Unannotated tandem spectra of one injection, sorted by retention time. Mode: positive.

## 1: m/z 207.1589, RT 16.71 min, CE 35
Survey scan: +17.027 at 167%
151.0547   100

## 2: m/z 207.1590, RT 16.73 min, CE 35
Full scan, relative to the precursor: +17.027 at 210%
133.0844   59
145.0993   34
151.0725   100

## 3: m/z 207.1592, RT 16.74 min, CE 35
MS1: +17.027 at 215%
133.1779   53
145.0970   35
151.0712   100

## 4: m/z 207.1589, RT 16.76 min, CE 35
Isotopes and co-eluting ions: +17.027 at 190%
89.1122   28
133.0897   54
145.1736   29
151.0721   100

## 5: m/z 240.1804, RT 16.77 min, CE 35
195.1133   100
196.1304   7

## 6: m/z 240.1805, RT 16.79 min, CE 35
195.0868   100
196.1896   8

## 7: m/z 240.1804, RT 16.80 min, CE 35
195.0774   100
196.1690   7

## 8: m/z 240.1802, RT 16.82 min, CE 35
195.1051   100
196.1032   6

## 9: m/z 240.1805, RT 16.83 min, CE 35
195.0741   100
196.1802   7

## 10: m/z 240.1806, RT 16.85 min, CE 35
195.0658   100
196.1055   7

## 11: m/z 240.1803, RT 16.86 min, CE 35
195.0990   100
196.2017   6

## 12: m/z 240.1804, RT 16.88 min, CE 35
195.0964   100
196.2161   6

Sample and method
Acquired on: LTQ-FT (Thermo Fisher Scientific)
Sample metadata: a blank or control run
Data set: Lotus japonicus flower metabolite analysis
